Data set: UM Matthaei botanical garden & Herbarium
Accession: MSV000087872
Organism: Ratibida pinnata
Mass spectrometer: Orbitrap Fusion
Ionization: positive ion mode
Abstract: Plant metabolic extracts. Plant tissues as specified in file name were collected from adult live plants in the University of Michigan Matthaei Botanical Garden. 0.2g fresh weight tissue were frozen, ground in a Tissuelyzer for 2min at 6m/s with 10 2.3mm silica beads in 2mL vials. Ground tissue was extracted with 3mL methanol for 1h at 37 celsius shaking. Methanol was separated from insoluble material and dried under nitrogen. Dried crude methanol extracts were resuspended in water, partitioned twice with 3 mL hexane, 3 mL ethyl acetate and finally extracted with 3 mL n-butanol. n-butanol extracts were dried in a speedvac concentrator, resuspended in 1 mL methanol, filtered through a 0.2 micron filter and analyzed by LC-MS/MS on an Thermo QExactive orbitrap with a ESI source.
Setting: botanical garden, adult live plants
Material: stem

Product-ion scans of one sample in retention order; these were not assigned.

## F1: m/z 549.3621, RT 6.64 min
VS (above 50% of base peak): 177.0885	207.0991	253.1411
S (20-50%): 163.0727	223.1303	239.1259
M (5-20%): 179.1038	193.1194	209.1146	269.1361	283.1519	315.1770	335.3514	335.3939

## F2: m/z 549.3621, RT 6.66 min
VS (above 50% of base peak): 177.0885	207.0990	223.1301	253.1408
S (20-50%): 163.0729	239.1255
M (5-20%): 179.1044	193.1197	209.1154	269.1356	283.1508	315.1782	335.3634	335.4055

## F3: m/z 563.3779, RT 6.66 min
VS (above 50% of base peak): 177.0886	207.0994	254.1443
S (20-50%): 178.0918	208.1024	223.1303	224.1330	253.1407
M (5-20%): 131.1066	193.1195	283.1515	284.1551	329.1937	330.1976

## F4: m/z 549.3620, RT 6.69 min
VS (above 50% of base peak): 177.0885	207.0990	253.1411
S (20-50%): 163.0729	223.1302	239.1262
M (5-20%): 179.1033	193.1195	209.1148	269.1349	283.1510	315.1794	335.3668	335.4075

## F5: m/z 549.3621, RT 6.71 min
VS (above 50% of base peak): 177.0884	207.0990	253.1408
S (20-50%): 163.0727	223.1298
M (5-20%): 82.9348	124.0205	131.1077	179.1040	193.1199	239.1251	269.1359	283.1518	335.3783

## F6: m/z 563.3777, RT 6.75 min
VS (above 50% of base peak): 177.0884	207.0990	253.1411
S (20-50%): 223.1304	283.1510
M (5-20%): 193.1202	329.1924	369.2228

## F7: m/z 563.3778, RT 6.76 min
VS (above 50% of base peak): 177.0884	207.0991	223.1303	253.1410
S (20-50%): 283.1531
M (5-20%): 193.1196	329.1943

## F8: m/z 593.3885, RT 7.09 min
VS (above 50% of base peak): 177.0885	207.0992	253.1410
S (20-50%): 223.1303	283.1522
M (5-20%): 80.8732	193.1195	299.1822	329.1920	335.3647	335.4063	369.2248	417.3275	575.9061

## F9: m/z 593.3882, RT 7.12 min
VS (above 50% of base peak): 177.0886	207.0993	253.1408
S (20-50%): 223.1296	283.1511	335.3743
M (5-20%): 71.9308	130.0961	156.9431	193.1195	299.1827	303.9797	329.1929	335.4157

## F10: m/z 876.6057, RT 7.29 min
VS (above 50% of base peak): 262.2533
S (20-50%): 516.4776	534.4896
M (5-20%): 82.9294	272.2582	280.2638	335.3806	335.4150	504.4734	518.4943	746.3650
W (below 5%): 119.0852	505.5187	773.8870

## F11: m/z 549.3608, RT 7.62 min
VS (above 50% of base peak): 177.0885	207.0991	253.1409
S (20-50%): 163.0728	223.1303	239.1251
M (5-20%): 131.1070	179.1043	193.1199	209.1147	269.1357	283.1514	315.1779	369.2252

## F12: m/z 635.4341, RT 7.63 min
VS (above 50% of base peak): 177.0884	223.1303
S (20-50%): 163.0727	179.1041	193.1199	207.0990	253.1408
M (5-20%): 131.1068	209.1147	239.1251	255.1566
W (below 5%): 59.0499	285.1665

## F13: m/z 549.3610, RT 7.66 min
VS (above 50% of base peak): 177.0884	207.0991	253.1409
S (20-50%): 163.0727	223.1303	239.1251
M (5-20%): 179.1041	193.1197	209.1148	269.1358	283.1515	315.1778	369.2253
W (below 5%): 131.1068

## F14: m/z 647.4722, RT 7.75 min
VS (above 50% of base peak): 177.0885	193.1199	223.1303
S (20-50%): 207.0990	295.1879
M (5-20%): 253.1410	265.1771	269.1723	325.1989
W (below 5%): 341.2294	413.2866

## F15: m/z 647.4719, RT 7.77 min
VS (above 50% of base peak): 177.0885	223.1303
S (20-50%): 193.1199	207.0990	295.1878
M (5-20%): 253.1408	265.1772	269.1722	325.1981	413.2874
W (below 5%): 341.2293

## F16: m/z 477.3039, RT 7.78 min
VS (above 50% of base peak): 177.0884	207.0990
S (20-50%): 253.1409	283.1515	329.1934

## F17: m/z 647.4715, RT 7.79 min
VS (above 50% of base peak): 177.0885
S (20-50%): 193.1199	207.0991	223.1304	295.1879
M (5-20%): 253.1407	265.1769	325.1994	413.2880
W (below 5%): 269.1722	341.2305

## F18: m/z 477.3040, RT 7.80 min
VS (above 50% of base peak): 177.0884	207.0991
S (20-50%): 253.1410	283.1516	329.1932

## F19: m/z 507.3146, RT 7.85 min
VS (above 50% of base peak): 177.0885	207.0991	283.1516
S (20-50%): 253.1409
M (5-20%): 223.1304	329.1935
W (below 5%): 301.1622

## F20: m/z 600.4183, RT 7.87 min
VS (above 50% of base peak): 107.0859	119.0859	121.1016	133.1013	145.1015	157.1013	159.1169	167.1070	171.1170	185.1326	197.1326	209.1328	221.1539	255.1741

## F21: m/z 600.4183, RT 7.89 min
VS (above 50% of base peak): 107.0860	109.1016	119.0858	121.1015	133.1013	145.1012	157.1013	159.1169	171.1169	185.1329	197.1327	209.1331	221.1539	255.1745

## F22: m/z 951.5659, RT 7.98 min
VS (above 50% of base peak): 951.5656
M (5-20%): 659.3614	695.3245
W (below 5%): 275.2008	405.1390	497.3073	533.2726	789.5092

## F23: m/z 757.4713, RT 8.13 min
VS (above 50% of base peak): 184.0735
S (20-50%): 757.4688
M (5-20%): 185.0770

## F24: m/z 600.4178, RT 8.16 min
VS (above 50% of base peak): 107.0859	119.0858	121.1015	133.1014	145.1013	157.1013	159.1170	171.1170	185.1329	197.1324	209.1330	221.1540	233.1538	255.1743

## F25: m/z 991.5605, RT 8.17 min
VS (above 50% of base peak): 681.3453	864.4847	991.5610
S (20-50%): 347.0955	363.0894	753.3667	809.4297	863.4772	896.4747	905.4852	973.5483
M (5-20%): 533.2175	767.3840	881.4840

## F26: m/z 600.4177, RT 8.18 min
VS (above 50% of base peak): 107.0860	119.0859	121.1014	133.1013	145.1013	157.1015	159.1171	171.1169	183.1170	185.1326	197.1327	221.1538	233.1532	255.1747

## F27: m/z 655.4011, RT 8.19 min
VS (above 50% of base peak): 655.4035
S (20-50%): 509.3062	595.3790
W (below 5%): 177.0883	207.0985	477.2778	581.2667	637.5945

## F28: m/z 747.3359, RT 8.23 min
VS (above 50% of base peak): 385.1623	747.3282
M (5-20%): 485.2126	519.2903	647.2844
W (below 5%): 453.1854

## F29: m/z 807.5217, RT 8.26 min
VS (above 50% of base peak): 807.5231
S (20-50%): 721.4491
M (5-20%): 184.0735	497.3081	551.2833
W (below 5%): 177.0886	179.1039	193.1199	313.2731	333.2039	453.2093	465.2095	709.4493	789.5107

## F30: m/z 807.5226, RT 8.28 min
VS (above 50% of base peak): 807.5230
S (20-50%): 721.4496
M (5-20%): 497.3087	551.2830
W (below 5%): 177.0884	179.1040	184.0734	193.1198	313.2740	333.2036	465.2099	709.4463	789.5062
